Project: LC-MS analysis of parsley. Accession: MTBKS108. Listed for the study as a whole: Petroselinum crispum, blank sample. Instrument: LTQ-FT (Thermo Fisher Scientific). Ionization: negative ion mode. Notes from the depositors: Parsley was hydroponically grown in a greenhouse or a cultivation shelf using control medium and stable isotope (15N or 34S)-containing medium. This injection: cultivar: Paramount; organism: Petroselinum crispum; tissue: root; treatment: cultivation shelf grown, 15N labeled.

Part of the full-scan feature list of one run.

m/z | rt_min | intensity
633.241 | 45.06 | 1.5e4
1365.386 | 45.06 | 1.3e4
805.114 | 45.06 | 1.3e4
802.265 | 45.06 | 1.1e4
515.177 | 45.09 | 6.1e4
1099.369 | 45.09 | 4.8e4
823.195 | 45.09 | 4.7e4
617.209 | 45.09 | 4.5e4
909.309 | 45.09 | 1.7e4
485.224 | 45.09 | 1.6e4
705.211 | 45.09 | 1.5e4
1281.341 | 45.09 | 1.5e4
1221.376 | 45.09 | 1.5e4
705.163 | 45.09 | 1.4e4
141.040 | 45.09 | 1.2e4
1123.375 | 45.09 | 1.2e4
367.104 | 45.13 | 6.9e4
939.279 | 45.13 | 5.0e4
549.219 | 45.13 | 3.3e4
661.199 | 45.13 | 2.8e4
419.192 | 45.13 | 2.3e4
417.177 | 45.13 | 1.6e4
573.256 | 45.13 | 1.4e4
1129.328 | 45.13 | 1.1e4
933.362 | 45.17 | 1.2e4
729.228 | 45.17 | 1.2e4
565.193 | 45.21 | 1.9e4
665.137 | 45.21 | 1.6e4
463.219 | 45.21 | 1.4e4
573.125 | 45.24 | 1.6e4
1033.285 | 45.28 | 3.7e4
617.224 | 45.28 | 2.2e4
581.245 | 45.28 | 1.7e4
227.077 | 45.28 | 1.1e4
975.244 | 45.31 | 4.2e4
1269.341 | 45.31 | 3.0e4
937.299 | 45.31 | 2.1e4
489.198 | 45.31 | 1.4e4
1143.358 | 45.35 | 6.9e4
1139.292 | 45.35 | 4.0e4
